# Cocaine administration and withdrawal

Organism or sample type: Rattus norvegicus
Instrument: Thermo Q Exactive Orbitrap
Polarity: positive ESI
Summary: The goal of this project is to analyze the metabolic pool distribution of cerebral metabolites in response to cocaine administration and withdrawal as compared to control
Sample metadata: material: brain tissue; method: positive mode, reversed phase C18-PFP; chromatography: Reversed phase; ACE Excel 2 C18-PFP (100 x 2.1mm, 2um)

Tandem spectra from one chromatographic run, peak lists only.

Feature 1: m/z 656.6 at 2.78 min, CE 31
245.0;0.041
563.1;0.055
591.1;0.055
595.5;0.273
623.3;0.081
630.0;0.044
643.3;0.102
644.8;1.000
647.4;0.082

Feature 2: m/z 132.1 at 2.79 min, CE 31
86.1;1.000

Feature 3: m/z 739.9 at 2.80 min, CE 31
235.2;0.153
263.1;0.186
569.4;0.164
578.3;0.107
644.7;1.000
645.6;0.180
664.2;0.156
665.1;0.097
669.8;0.337
670.5;0.079
674.2;0.864
675.0;0.126
681.5;0.426
682.4;0.124
687.3;0.197
688.1;0.096
692.2;0.090
694.6;0.083
699.1;0.174
700.9;0.092
726.2;0.064
730.9;0.077

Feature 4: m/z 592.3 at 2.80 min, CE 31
235.1;0.186
263.0;0.198
426.1;0.123
426.8;0.048
434.7;0.062
448.6;0.115
449.3;0.084
457.3;0.048
483.9;1.000
503.9;0.075
511.5;0.226
512.9;0.123
516.0;0.148
566.8;0.159
578.4;0.066

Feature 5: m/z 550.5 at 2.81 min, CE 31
215.2;0.114
243.1;0.319
317.2;0.058
463.6;0.189
494.4;0.044
500.8;0.054
506.4;0.051
510.0;0.044
510.8;0.076
528.4;0.135
529.3;0.113
532.3;0.312
536.5;0.060
537.2;0.108
538.2;1.000
538.8;0.295

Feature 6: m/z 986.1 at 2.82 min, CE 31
664.2;0.235
721.1;0.148
830.7;0.145
836.4;0.094
853.0;0.096
853.8;0.133
874.8;0.199
888.8;0.135
892.5;0.129
893.3;0.118
898.4;0.342
899.3;0.241
928.5;0.336
933.9;0.365
934.6;0.695
937.1;0.120
940.4;0.125
966.1;0.686
966.8;1.000
967.8;0.278
973.9;0.381
974.6;0.215

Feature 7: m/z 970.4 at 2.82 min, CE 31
840.6;0.133
896.7;0.146
916.2;0.116
917.9;0.121
922.9;0.182
926.0;0.297
929.8;0.748
936.7;0.214
938.7;0.135
939.8;0.123
940.5;0.547
941.5;0.145
943.8;1.000
944.5;0.558
946.9;0.283
947.7;0.150
953.9;0.172
955.9;0.154
957.1;0.165
957.8;0.205
958.8;0.120
959.6;0.185

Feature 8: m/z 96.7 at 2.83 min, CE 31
67.0;0.116
68.1;0.098
69.0;0.583
79.1;1.000

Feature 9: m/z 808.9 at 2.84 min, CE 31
677.2;0.131
708.7;0.115
765.0;0.132
767.3;0.130
770.3;0.195
771.9;0.234
775.0;0.384
776.5;0.262
777.8;0.132
778.8;0.116
780.8;0.145
782.4;0.152
784.1;0.460
786.7;1.000
787.6;0.203
789.4;0.309
793.9;0.106
794.8;0.151
795.5;0.237
796.9;0.199
798.2;0.245
799.5;0.218

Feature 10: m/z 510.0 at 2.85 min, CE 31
177.2;0.246
205.0;0.242
333.2;0.177
449.4;0.070
454.5;1.000
458.8;0.789
459.7;0.057
493.5;0.041
501.0;0.101

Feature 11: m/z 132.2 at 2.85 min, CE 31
86.1;1.000

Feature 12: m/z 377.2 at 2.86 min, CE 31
243.1;1.000
244.1;0.119
359.2;0.132

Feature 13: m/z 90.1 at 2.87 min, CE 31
61.0;0.090
61.9;0.604
72.1;1.000
73.2;0.047

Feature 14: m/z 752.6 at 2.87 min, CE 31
495.3;0.333
618.8;0.279
650.5;0.431
669.9;0.382
679.3;0.306
685.3;0.498
688.9;0.417
696.0;1.000
701.7;0.311
705.3;0.475
709.1;0.353
719.9;0.359
725.7;0.301
729.9;0.415
733.0;0.330
733.7;0.536
736.6;0.701
739.5;0.562
740.7;0.844
742.1;0.624
743.2;0.539
744.0;0.290

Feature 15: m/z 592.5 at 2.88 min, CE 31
217.2;0.064
245.1;0.168
416.1;0.046
484.2;0.069
526.9;0.094
531.5;0.140
553.3;0.098
559.4;1.000
563.3;0.068
574.7;0.044
576.9;0.101
579.2;0.271
583.5;0.343

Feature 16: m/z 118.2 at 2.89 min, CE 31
72.1;1.000

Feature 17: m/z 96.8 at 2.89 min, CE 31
55.1;0.384
56.0;0.072
67.2;0.215
68.1;0.170
69.2;1.000
79.3;0.404
97.0;0.044

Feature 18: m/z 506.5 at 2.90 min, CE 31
177.1;0.271
178.1;0.040
205.0;0.312
333.1;0.184
334.1;0.041
437.6;0.047
451.0;1.000
455.3;0.974
488.5;0.090
489.4;0.062
492.1;0.053
497.6;0.145

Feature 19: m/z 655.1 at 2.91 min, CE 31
201.1;0.049
278.2;0.059
377.2;0.060
478.2;0.085
483.9;0.172
511.4;0.077
559.2;0.088
560.3;0.070
577.2;0.110
595.4;0.114
605.8;0.049
611.2;0.046
614.8;0.099
623.1;0.072
627.9;0.046
630.1;0.076
631.1;0.049
644.4;0.473
645.0;1.000

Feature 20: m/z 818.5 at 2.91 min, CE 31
377.4;0.111
460.2;0.089
478.1;0.132
559.2;0.179
560.2;0.129
577.2;0.151
644.6;0.428
645.2;0.218
681.4;0.137
687.6;0.184
736.5;0.133
755.4;0.483
756.4;0.098
763.7;0.190
764.4;0.146
768.3;1.000
769.1;0.129
787.9;0.099
789.4;0.107
793.4;0.473
794.1;0.294
796.1;0.088

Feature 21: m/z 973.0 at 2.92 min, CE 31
899.7;0.319
906.8;0.224
907.7;0.226
919.6;0.334
923.5;0.251
925.3;0.383
929.3;0.364
932.4;0.852
933.4;0.309
936.8;0.384
938.0;0.228
939.2;0.223
940.4;0.242
943.0;0.725
943.9;0.303
944.9;0.359
946.4;0.873
947.1;1.000
950.4;0.249
960.1;0.221
960.8;0.318
962.3;0.317

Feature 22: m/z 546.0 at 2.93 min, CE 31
173.2;0.107
201.1;0.097
324.7;0.099
442.4;0.136
446.8;0.179
453.9;0.111
460.3;0.159
476.7;0.417
478.1;0.285
483.9;0.941
498.9;0.218
502.4;0.105
506.4;0.101
511.4;1.000
515.8;0.850
518.4;0.186
521.7;0.400
522.3;0.462
525.3;0.287
532.6;0.656
535.8;0.479
536.4;0.448

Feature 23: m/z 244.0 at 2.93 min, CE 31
198.0;1.000
226.9;0.078

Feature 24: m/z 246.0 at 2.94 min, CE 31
199.2;0.143
200.0;1.000
201.1;0.069
228.9;0.099

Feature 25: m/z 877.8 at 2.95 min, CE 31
518.2;0.569
649.5;0.317
665.6;0.519
693.4;0.956
694.3;0.202
699.1;0.259
717.1;0.530
726.3;0.981
727.0;0.445
782.6;0.202
791.7;1.000
792.6;0.216
818.7;0.209
824.8;0.461
825.4;0.206
830.6;0.227
831.3;0.471
832.8;0.613
840.8;0.466
852.6;0.271
863.2;0.295
864.1;0.202

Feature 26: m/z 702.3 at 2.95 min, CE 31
414.2;0.048
445.5;0.045
513.3;0.044
518.1;0.133
567.5;0.051
592.4;0.057
600.1;0.122
631.1;0.061
641.7;0.081
644.3;0.066
649.7;0.086
661.4;0.081
664.3;0.142
665.3;1.000
666.2;0.422
678.8;0.060
682.4;0.247
683.6;0.094
684.4;0.149
687.3;0.074
693.2;0.077

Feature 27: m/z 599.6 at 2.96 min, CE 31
217.2;0.074
245.1;0.163
341.1;0.065
416.2;0.071
493.1;0.047
533.9;0.049
538.3;0.294
546.1;0.047
562.2;0.047
563.1;0.116
566.4;0.040
568.7;1.000
569.6;0.073
570.7;0.068
579.9;0.054
586.2;0.378
590.5;0.464

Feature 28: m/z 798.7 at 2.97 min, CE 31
416.2;0.150
518.2;0.151
528.2;0.153
546.2;0.148
549.9;0.155
563.2;0.238
605.3;0.152
606.6;0.224
673.3;0.208
674.4;0.194
675.5;0.204
691.2;0.333
711.3;0.249
717.4;0.657
739.4;0.264
752.9;0.316
753.6;0.193
754.5;0.297
760.5;0.417
772.3;0.204
786.9;1.000
787.7;0.509

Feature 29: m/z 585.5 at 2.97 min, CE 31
346.0;0.178
424.3;0.057
433.4;0.170
444.4;0.250
457.1;0.052
466.4;0.140
518.1;1.000
519.0;0.073
520.3;0.171
522.5;0.045
533.9;0.091
536.7;0.068
538.0;0.267
540.5;0.103
542.6;0.047
543.4;0.049
545.0;0.165
545.9;0.050
551.5;0.055
556.6;0.087
567.3;0.091
568.3;0.058

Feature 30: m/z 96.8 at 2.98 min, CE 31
55.2;0.271
67.2;0.119
68.0;0.180
69.1;1.000
79.0;0.705
97.1;0.067

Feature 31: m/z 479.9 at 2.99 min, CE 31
245.1;0.060
259.4;0.056
268.3;0.087
332.2;0.052
337.5;0.198
338.5;0.045
346.3;0.610
416.3;0.073
426.8;1.000
454.3;0.074
458.8;0.088
469.4;0.055

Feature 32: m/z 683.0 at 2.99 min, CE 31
235.2;0.792
263.1;0.534
449.5;0.124
493.3;0.310
550.1;0.192
562.7;0.280
568.6;1.000
569.2;0.371
578.3;0.181
599.5;0.207
605.5;0.590
606.2;0.272
608.1;0.165
611.4;0.351
612.8;0.198
617.2;0.784
642.1;0.292
659.9;0.207
660.6;0.160
671.5;0.124
673.1;0.148
673.8;0.222

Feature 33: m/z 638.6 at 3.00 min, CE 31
245.2;0.079
415.2;0.075
488.6;0.165
528.9;0.065
543.0;0.084
558.0;0.135
563.4;0.068
564.0;1.000
568.7;0.088
569.4;0.097
582.6;0.078
586.5;0.064
587.3;0.098
591.2;0.152
591.9;0.135
595.9;0.300
599.4;0.072
600.8;0.543
601.7;0.087
606.6;0.323
613.6;0.147
629.3;0.184

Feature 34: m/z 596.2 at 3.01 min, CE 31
181.1;0.047
217.2;0.116
245.0;0.299
359.2;0.045
416.2;0.081
488.7;0.129
500.2;0.052
528.0;0.042
530.4;0.045
534.4;0.072
535.0;0.500
545.1;0.074
546.1;0.109
557.8;0.148
558.8;0.069
562.3;0.046
563.6;0.868
564.3;0.808
565.2;0.072
582.2;0.103
582.9;0.382
587.0;1.000

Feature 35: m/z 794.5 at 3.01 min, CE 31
416.2;0.103
518.2;0.094
528.2;0.115
543.2;0.179
546.1;0.158
563.0;0.166
564.2;0.105
673.3;0.115
674.3;0.193
691.3;0.199
706.5;0.122
712.8;0.633
732.0;0.209
742.7;0.112
748.4;0.220
749.6;0.244
750.4;0.093
755.7;0.178
767.7;0.109
776.3;0.109
782.4;1.000
783.2;0.140

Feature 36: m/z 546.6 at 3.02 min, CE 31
235.1;0.677
263.1;0.706
375.2;0.248
426.4;1.000
427.1;0.472
434.8;0.427
440.2;0.473
441.0;0.127
448.6;0.474
449.3;0.416
450.4;0.129
454.4;0.221
458.9;0.550
495.7;0.747
503.8;0.130
504.4;0.544
510.0;0.355
512.6;0.367
513.4;0.192
530.2;0.148
534.2;0.201
535.9;0.672

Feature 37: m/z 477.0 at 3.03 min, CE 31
217.2;0.043
245.1;0.071
268.1;0.083
282.1;0.057
328.9;0.041
337.8;0.207
346.2;0.623
416.1;0.106
423.3;1.000
450.8;0.126
455.5;0.067
466.3;0.099

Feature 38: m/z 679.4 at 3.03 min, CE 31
235.1;0.646
263.0;0.534
334.1;0.126
449.2;0.125
488.5;0.112
543.1;0.132
557.8;0.127
558.6;0.087
564.0;1.000
578.2;0.106
599.4;0.088
600.6;0.316
601.3;0.322
606.4;0.144
609.1;0.222
613.6;0.415
614.5;0.096
638.5;0.185
655.7;0.230
668.0;0.089
668.9;0.157
669.8;0.130

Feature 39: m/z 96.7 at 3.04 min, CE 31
55.2;0.132
69.1;1.000
79.1;0.367

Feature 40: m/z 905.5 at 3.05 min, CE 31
543.0;0.106
732.4;0.214
750.1;0.068
767.7;0.055
787.9;0.058
793.9;0.115
812.0;0.356
812.8;0.111
817.4;0.187
818.1;0.513
836.3;0.156
837.3;0.085
845.3;1.000
846.2;0.325
853.3;0.085
859.4;0.401
860.4;0.088
887.3;0.058
889.7;0.053
891.6;0.110
893.2;0.460
894.1;0.208

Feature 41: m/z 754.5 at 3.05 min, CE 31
315.1;0.061
377.3;0.099
460.2;0.066
461.3;0.066
478.1;0.127
559.2;0.508
560.0;0.333
577.1;0.170
596.2;0.208
601.9;0.096
630.2;0.106
648.3;0.071
651.4;0.081
669.9;0.131
670.7;0.102
699.7;0.145
704.3;1.000
705.4;0.065
707.8;0.145
708.5;0.277
740.7;0.077
745.2;0.200

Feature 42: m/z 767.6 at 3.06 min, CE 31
521.0;0.399
556.5;0.139
561.6;0.184
570.5;0.405
606.1;0.142
644.7;0.703
663.3;0.144
664.2;0.262
669.9;0.153
674.3;0.243
681.8;0.268
687.4;0.246
694.9;0.141
699.1;0.192
727.9;0.167
736.4;0.348
737.1;0.147
751.8;0.145
752.7;0.189
755.4;1.000
756.3;0.693
757.1;0.141

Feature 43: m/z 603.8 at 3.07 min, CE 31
201.0;0.059
423.6;0.058
478.1;0.108
488.5;0.131
503.1;0.073
531.4;0.214
532.5;0.156
559.0;0.523
559.7;1.000
563.6;0.191
574.3;0.069
577.2;0.230
578.2;0.100
583.4;0.093
584.3;0.082
588.0;0.346
589.2;0.123
590.2;0.394
590.9;0.140
592.4;0.253
593.2;0.056
596.0;0.188

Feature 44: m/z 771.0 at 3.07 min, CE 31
452.4;0.050
600.0;0.042
608.4;0.172
609.5;0.052
649.6;0.086
683.9;0.053
693.6;0.631
699.6;0.063
707.4;0.057
716.8;0.313
717.6;0.189
719.9;0.061
720.8;0.077
724.3;0.165
726.1;0.527
726.7;1.000
728.1;0.052
746.2;0.093

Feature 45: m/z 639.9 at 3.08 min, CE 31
483.9;0.386
511.9;0.357
520.9;0.595
539.7;0.163
552.6;0.132
556.1;0.248
556.9;0.128
559.4;0.432
561.7;0.336
562.5;0.103
566.9;0.230
569.9;0.141
570.6;1.000
591.8;0.200
592.6;0.140
595.5;0.516
597.7;0.152
605.6;0.203
606.4;0.237
614.8;0.377
623.2;0.298
628.1;0.137

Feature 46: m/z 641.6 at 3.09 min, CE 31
235.1;0.477
263.1;0.307
449.3;0.156
513.7;1.000
521.1;0.148
550.4;0.323
551.2;0.139
556.4;0.206
559.9;0.177
561.6;0.089
567.1;0.128
570.6;0.258
571.5;0.268
576.0;0.250
578.2;0.089
595.9;0.151
605.4;0.187
614.9;0.182
624.0;0.227
624.6;0.422
627.9;0.087
631.2;0.086

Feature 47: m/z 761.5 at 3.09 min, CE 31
377.3;0.105
460.1;0.103
478.2;0.129
542.2;0.088
559.1;0.247
560.1;0.157
563.0;0.078
568.6;0.494
577.1;0.204
605.6;0.208
611.3;0.112
630.4;0.083
660.5;0.146
679.1;0.122
679.7;0.188
706.5;0.121
711.5;1.000
712.7;0.079
717.3;0.477
718.1;0.150
746.2;0.104
748.2;0.196

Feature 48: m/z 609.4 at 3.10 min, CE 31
426.9;0.073
478.2;0.082
495.7;0.117
510.1;0.077
532.4;0.090
538.4;0.253
559.3;0.182
560.4;0.095
562.8;0.064
566.0;0.172
568.8;1.000
570.6;0.101
577.2;0.249
578.2;0.076
590.4;0.077
591.8;0.071
593.2;0.065
595.1;0.314
597.2;0.090
598.4;0.133
599.3;0.270
600.0;0.177

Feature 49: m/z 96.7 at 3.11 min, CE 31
55.1;0.394
69.0;0.744
79.1;1.000

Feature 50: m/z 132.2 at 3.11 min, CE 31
86.2;1.000

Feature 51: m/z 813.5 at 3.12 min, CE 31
600.2;0.053
649.6;0.050
684.1;0.047
693.2;0.238
693.8;0.154
716.9;0.151
717.5;0.128
720.1;0.051
726.5;1.000
758.7;0.054
766.5;0.122
767.3;0.044
778.4;0.131
779.4;0.056
791.1;0.298
792.0;0.152

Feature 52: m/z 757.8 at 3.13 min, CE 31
460.2;0.106
478.1;0.239
542.0;0.109
559.0;0.279
560.2;0.186
563.9;0.621
564.7;0.147
577.2;0.249
600.7;0.109
607.0;0.165
630.3;0.102
648.3;0.111
655.8;0.175
674.5;0.260
675.4;0.147
703.2;0.239
707.8;1.000
708.6;0.143
712.5;0.298
713.2;0.432
732.0;0.170
744.5;0.255

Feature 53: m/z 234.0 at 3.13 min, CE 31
217.1;1.000

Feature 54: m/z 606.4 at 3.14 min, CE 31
201.1;0.060
315.2;0.046
377.2;0.052
430.2;0.059
478.1;0.089
492.1;0.069
532.2;0.093
534.8;0.177
559.2;0.203
560.2;0.070
562.8;0.157
564.0;1.000
567.0;0.088
576.7;0.082
577.3;0.187
578.3;0.048
583.0;0.051
587.2;0.068
589.2;0.044
591.7;0.400
594.8;0.376
595.8;0.257

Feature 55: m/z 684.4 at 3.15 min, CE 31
483.9;0.090
595.6;0.051
606.2;0.071
625.2;0.042
644.8;1.000
656.3;0.073
669.6;0.086
670.2;0.074
674.3;0.144

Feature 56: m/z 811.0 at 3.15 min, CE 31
624.4;0.289
728.1;0.293
742.2;0.574
743.8;0.683
745.1;0.381
750.1;0.323
759.1;0.337
761.3;0.297
762.5;0.329
765.5;0.317
778.8;0.364
779.9;0.577
781.7;0.360
784.8;1.000
785.9;0.626
788.6;0.718
791.9;0.432
792.7;0.350
796.5;0.608
797.6;0.288
799.1;0.304
801.1;0.372

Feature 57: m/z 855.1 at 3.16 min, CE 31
606.6;0.212
607.4;0.223
625.2;0.223
644.7;1.000
645.4;0.341
663.8;0.265
681.8;0.450
687.5;0.320
689.2;0.239
706.2;0.362
707.3;0.314
736.3;0.300
755.3;0.371
756.1;0.230
777.4;0.179
788.8;0.375
793.2;0.894
793.9;0.390
830.4;0.325
836.4;0.701
837.4;0.361
841.8;0.242

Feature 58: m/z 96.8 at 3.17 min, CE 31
54.9;0.365
67.2;0.052
68.3;0.188
69.1;1.000
79.1;0.602
97.0;0.077

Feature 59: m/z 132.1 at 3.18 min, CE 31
86.1;1.000

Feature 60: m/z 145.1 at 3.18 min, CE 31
85.1;1.000
86.1;0.045
127.0;0.337

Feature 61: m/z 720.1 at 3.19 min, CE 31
450.3;0.130
461.2;0.143
478.1;0.389
479.2;0.127
513.7;0.870
550.4;0.316
556.2;0.147
559.1;0.472
560.3;0.334
577.2;0.475
605.4;0.272
606.2;0.178
624.1;0.175
648.3;0.176
656.1;0.122
662.4;0.546
669.6;0.563
670.3;1.000
699.4;0.126
700.1;0.125
705.3;0.409
706.0;0.263

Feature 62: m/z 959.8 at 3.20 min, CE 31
478.3;0.128
559.2;0.148
560.2;0.102
656.3;0.092
656.9;0.092
769.8;1.000
770.7;0.255
824.9;0.358
825.9;0.173
833.8;0.122
887.1;0.237
892.0;0.122
892.7;0.771
893.4;0.595
907.1;0.142
930.2;0.122
933.6;0.210
934.5;0.101
935.7;0.472
936.6;0.306
944.5;0.159
947.8;0.215

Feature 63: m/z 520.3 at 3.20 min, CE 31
503.2;1.000
